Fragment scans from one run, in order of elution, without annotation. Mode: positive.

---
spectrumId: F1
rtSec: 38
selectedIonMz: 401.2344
mz: [102.058,110.079,116.077,140.079,147.059,155.081,169.140,182.003,189.079,209.038,216.148,221.096,242.122,244.132,254.160,271.068,273.171,287.071,302.135,303.147,313.023,352.912]
intensity: [11.4,12.1,11.7,9.9,11.0,25.4,34.8,10.2,10.2,9.9,11.0,12.5,12.9,11.7,11.4,10.6,11.4,9.9,100.0,9.9,10.2,10.6]

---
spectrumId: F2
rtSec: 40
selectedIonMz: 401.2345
mz: [70.067,116.077,120.010,126.062,141.107,143.128,148.058,155.086,170.047,170.138,171.121,183.114,197.131,221.096,239.103,250.111,302.138,303.128,305.156,316.121,341.122,368.651]
intensity: [7.1,7.9,7.9,7.6,7.4,7.9,7.9,27.0,7.6,8.4,7.9,9.0,13.6,7.1,7.1,8.2,100.0,8.2,8.4,7.6,6.5,9.5]

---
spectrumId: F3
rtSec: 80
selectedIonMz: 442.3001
mz: [70.073,116.084,134.064,147.077,169.134,185.168,186.155,200.140,213.092,214.101,227.112,229.158,230.118,231.117,244.129,254.109,280.115,283.142,329.196,330.142,421.205,438.183]
intensity: [10.3,12.0,13.0,16.8,8.9,19.9,8.2,12.0,22.6,7.2,10.6,9.9,100.0,16.1,45.9,9.9,8.6,7.5,9.6,11.0,7.2,7.2]

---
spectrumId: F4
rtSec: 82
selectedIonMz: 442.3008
mz: [86.100,185.167,194.099,197.148,202.120,203.127,211.149,213.092,214.166,215.090,230.116,231.113,233.068,244.130,305.022,329.184,330.179,340.192,427.112]
intensity: [13.9,12.5,6.1,8.5,7.6,4.5,5.4,29.2,7.3,5.2,100.0,13.9,6.6,5.0,5.9,5.4,6.6,5.9,5.4]

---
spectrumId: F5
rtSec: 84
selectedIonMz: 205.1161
mz: [91.057,115.060,116.071,117.064,118.069,119.071,127.044,130.068,132.084,142.069,143.078,144.087,145.052,146.063,147.059,155.061,170.066,171.071,188.071,194.029]
intensity: [19.6,29.9,9.2,18.8,100.0,8.2,5.2,25.5,16.0,13.9,79.1,27.2,9.0,61.1,8.7,7.3,11.1,5.7,20.1,7.1]

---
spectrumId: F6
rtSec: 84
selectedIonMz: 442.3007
mz: [70.068,87.106,133.070,169.142,185.167,186.172,212.156,213.087,214.101,215.141,221.115,230.119,231.120,232.130,233.073,244.131,245.147,251.161,329.190,357.201,423.209,425.100]
intensity: [6.9,5.9,4.5,6.6,10.9,14.0,7.8,46.8,9.5,7.8,6.9,100.0,21.5,9.7,7.8,12.1,5.7,5.2,9.9,5.0,5.7,9.5]

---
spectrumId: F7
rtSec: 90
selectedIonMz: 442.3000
mz: [70.071,86.100,109.952,134.065,147.095,185.166,187.157,211.145,213.099,227.108,230.118,231.124,233.070,244.133,322.145,330.192,357.286]
intensity: [9.0,9.2,5.1,4.3,4.6,6.9,5.3,4.3,4.9,12.3,100.0,9.7,10.8,13.4,4.2,7.5,5.8]

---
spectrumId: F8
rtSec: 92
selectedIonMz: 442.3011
mz: [70.065,71.077,72.088,86.098,87.106,110.099,116.077,129.108,133.067,142.169,148.066,154.051,173.122,185.167,213.098,230.120,231.131,233.076,234.077,244.134,305.090,329.197]
intensity: [7.7,6.4,5.4,13.9,6.9,6.2,8.5,8.7,11.8,7.7,6.9,7.5,7.2,14.6,39.3,100.0,6.9,16.2,6.4,24.2,10.3,8.2]

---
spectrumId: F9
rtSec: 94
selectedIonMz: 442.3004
mz: [70.062,86.102,133.067,147.075,167.085,173.135,185.170,200.149,201.088,203.109,207.117,213.092,214.114,227.106,230.117,231.117,233.083,244.128,329.181]
intensity: [5.0,8.1,7.4,7.9,4.9,11.0,4.4,4.1,7.1,4.6,4.2,21.3,4.6,13.1,100.0,19.6,4.5,8.3,6.3]

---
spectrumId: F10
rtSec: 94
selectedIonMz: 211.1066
mz: [138.132,166.073,167.078,168.069,170.072,179.058,181.085,183.095,184.099,196.066,197.075]
intensity: [5.5,4.1,5.2,100.0,8.4,8.2,4.7,36.4,8.4,28.4,9.9]

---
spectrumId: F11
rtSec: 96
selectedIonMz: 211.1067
mz: [84.966,115.063,117.061,129.072,139.062,141.061,167.062,168.072,169.079,182.078,183.095,184.099,185.095,192.065,193.080,194.085,196.065,197.069,198.078,200.077]
intensity: [5.4,4.5,4.3,6.4,7.9,5.3,11.4,100.0,15.6,5.8,24.8,13.7,8.6,8.1,5.1,5.8,54.4,18.4,4.7,4.1]

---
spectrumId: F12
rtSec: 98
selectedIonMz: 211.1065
mz: [110.079,167.063,168.072,169.074,182.084,183.096,196.067,197.072]
intensity: [5.0,4.1,100.0,12.6,8.0,28.3,45.1,16.1]

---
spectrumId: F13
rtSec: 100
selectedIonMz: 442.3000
mz: [84.046,86.099,110.072,115.093,116.077,147.081,171.071,173.130,181.117,184.117,185.107,213.101,214.106,227.109,230.118,231.117,244.133,245.153,295.152,382.437,414.132,439.920]
intensity: [7.7,13.0,7.2,6.2,5.7,46.8,6.2,29.2,6.6,6.0,11.1,26.2,5.9,9.4,100.0,14.3,98.1,8.5,6.4,5.7,6.2,6.6]

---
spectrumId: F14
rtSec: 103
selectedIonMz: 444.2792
mz: [70.071,86.100,128.114,130.053,147.079,173.132,181.091,213.122,227.109,230.116,244.134,245.139,326.139]
intensity: [6.3,10.2,4.8,5.7,21.8,20.5,5.7,4.3,5.9,20.3,100.0,14.9,4.1]

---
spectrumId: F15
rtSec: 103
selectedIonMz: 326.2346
mz: [70.069,98.061,116.076,121.088,127.088,129.100,130.058,144.053,146.034,172.048,173.045,183.162,190.028,204.092,211.150,212.110,213.128,214.131,215.134,229.164,245.207,311.188]
intensity: [10.5,7.6,23.8,7.9,4.6,5.2,7.0,6.3,6.3,5.7,7.2,10.3,6.1,5.0,5.0,8.1,100.0,14.8,5.7,9.0,4.8,7.6]

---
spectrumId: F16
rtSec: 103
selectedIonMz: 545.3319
mz: [102.052,119.086,168.067,169.066,171.113,195.085,199.102,202.124,213.095,214.122,215.144,230.116,232.111,245.147,285.145,298.190,303.175,313.148,316.193,331.165,332.156,395.169]
intensity: [5.8,9.2,8.6,9.1,9.9,8.6,8.9,6.6,12.6,7.0,100.0,89.9,6.6,6.0,7.8,8.6,6.2,6.0,17.5,19.0,9.1,7.3]

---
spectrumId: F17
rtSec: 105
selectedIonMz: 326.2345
mz: [59.013,70.070,84.046,86.098,116.077,126.134,146.033,169.134,179.117,183.153,190.037,197.131,209.066,213.128,214.129,215.151,224.006,229.164,240.143,241.092,268.085,307.019]
intensity: [6.5,9.8,6.1,12.2,18.5,6.5,10.6,5.7,6.5,11.0,10.6,6.9,6.1,100.0,9.2,6.9,5.9,7.3,8.1,6.3,13.6,6.5]

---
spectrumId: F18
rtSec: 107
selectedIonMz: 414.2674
mz: [70.070,86.102,130.054,143.123,147.079,213.129,227.105,228.110,244.134,245.140,246.141]
intensity: [7.3,10.6,15.5,8.9,37.9,20.2,9.5,5.8,100.0,11.7,6.3]

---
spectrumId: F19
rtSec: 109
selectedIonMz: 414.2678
mz: [70.068,86.104,129.107,130.056,143.117,147.082,148.084,171.148,187.100,197.140,199.129,213.128,214.129,226.134,227.104,228.139,244.133,245.138,246.146,247.046,284.130,403.179]
intensity: [9.8,5.0,8.5,12.8,5.1,77.5,10.0,7.8,9.7,5.3,5.3,56.8,15.1,7.3,17.2,5.0,100.0,15.3,5.6,5.3,5.1,5.0]

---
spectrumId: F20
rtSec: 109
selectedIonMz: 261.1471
mz: [70.068,107.054,109.058,113.068,116.077,120.087,127.087,132.087,136.080,137.081,141.046,144.092,145.087,153.071,154.080,155.085,159.097,170.064,175.071,188.099,229.100,233.125]
intensity: [13.8,41.6,14.9,10.0,9.3,24.5,10.8,23.4,100.0,10.8,11.5,13.4,11.2,20.1,35.7,28.2,19.0,9.7,10.4,11.2,11.5,14.1]

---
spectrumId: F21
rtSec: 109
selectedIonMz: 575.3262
mz: [84.046,120.080,163.044,181.102,197.122,198.126,216.133,217.138,218.139,226.125,227.117,234.112,245.134,288.061,293.173,331.165,340.181,342.112,343.209,358.177,428.216,429.219]
intensity: [12.1,10.8,10.1,10.5,10.5,14.4,11.8,91.8,10.5,24.8,13.4,16.3,43.5,10.5,13.1,40.2,16.7,12.1,11.1,11.1,100.0,40.8]

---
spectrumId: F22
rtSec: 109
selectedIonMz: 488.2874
mz: [101.076,120.087,136.042,147.084,167.126,171.086,181.054,181.107,182.049,217.135,218.139,229.157,244.134,245.132,247.147,261.126,263.120,295.754,341.187,342.202,430.346,452.184]
intensity: [22.2,35.2,28.9,47.0,15.2,16.3,15.6,14.1,61.1,98.9,44.1,100.0,67.4,48.9,21.5,20.0,14.1,20.4,80.4,13.0,14.4,13.7]

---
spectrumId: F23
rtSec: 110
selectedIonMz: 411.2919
mz: [116.070,123.060,130.054,137.085,138.117,147.079,171.155,177.084,183.121,189.088,197.140,198.108,209.094,213.127,214.130,229.087,244.134,307.142,312.144,320.089,359.211,381.203]
intensity: [12.4,4.5,5.8,5.3,6.6,12.0,9.4,4.5,5.6,4.7,8.6,5.3,4.5,100.0,24.2,6.2,47.1,5.3,5.3,4.7,5.1,4.9]

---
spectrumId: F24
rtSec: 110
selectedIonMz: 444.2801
mz: [70.068,72.088,128.110,136.087,147.083,153.103,173.134,180.082,199.096,203.112,213.098,227.114,229.158,231.101,232.107,240.142,244.133,245.130,255.147,261.128,263.111,304.667]
intensity: [20.8,8.4,9.5,8.2,44.2,7.1,27.4,7.5,8.2,7.7,7.3,9.1,8.2,69.2,12.8,7.3,100.0,10.2,13.0,8.0,7.5,8.0]

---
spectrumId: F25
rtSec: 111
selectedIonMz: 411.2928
mz: [116.076,171.150,213.129,214.130]
intensity: [11.2,6.9,100.0,10.8]

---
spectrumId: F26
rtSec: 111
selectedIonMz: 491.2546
mz: [86.101,120.080,139.055,147.080,164.042,171.084,182.048,183.050,183.155,197.131,199.081,217.139,218.147,221.065,229.159,230.158,244.137,245.124,246.050,262.145,263.074,341.183]
intensity: [9.1,8.4,10.4,12.9,16.2,27.3,68.8,8.4,8.2,9.7,8.4,28.6,15.5,8.6,100.0,15.7,43.0,10.7,14.6,8.9,11.8,31.2]

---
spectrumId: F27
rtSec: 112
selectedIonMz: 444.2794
mz: [99.099,101.076,116.097,129.111,130.052,142.101,147.080,157.032,173.132,182.072,197.128,199.114,201.126,221.137,227.104,230.117,231.102,232.101,244.138,245.122,255.137,295.099]
intensity: [7.6,7.4,7.6,7.1,12.6,8.0,35.4,7.1,26.9,7.4,9.0,8.5,18.8,7.4,7.6,8.3,19.1,15.2,100.0,26.2,8.0,7.6]

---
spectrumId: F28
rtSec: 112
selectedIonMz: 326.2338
mz: [70.069,86.100,110.079,116.075,146.033,167.134,169.135,172.042,174.044,183.054,190.039,210.090,213.128,214.128,216.139,227.113,229.156,231.053,244.169,251.050,272.139,272.224]
intensity: [17.4,8.6,6.5,12.7,14.4,4.8,6.8,11.5,4.8,6.3,8.1,5.7,100.0,16.2,7.4,5.7,5.6,4.8,7.0,5.4,5.2,5.6]

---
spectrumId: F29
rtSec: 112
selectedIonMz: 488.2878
mz: [88.049,101.024,102.062,136.042,147.076,168.075,171.084,182.050,183.149,184.110,186.085,195.078,215.126,217.138,228.058,229.159,244.130,245.138,263.082,279.127,339.196,341.186]
intensity: [8.8,15.4,10.4,10.6,33.5,10.1,10.1,53.5,10.9,11.4,9.8,9.8,9.0,30.6,12.2,100.0,95.8,16.5,11.7,12.0,10.6,51.6]

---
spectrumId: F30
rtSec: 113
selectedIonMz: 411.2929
mz: [70.071,116.076,171.154,213.129,214.133]
intensity: [5.1,17.1,8.7,100.0,11.3]

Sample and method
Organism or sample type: Pseudomonas aeruginosa
Mass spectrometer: microTOF LC
Strain: PA14
Extract: ethyl acetate/methanol
Genotype: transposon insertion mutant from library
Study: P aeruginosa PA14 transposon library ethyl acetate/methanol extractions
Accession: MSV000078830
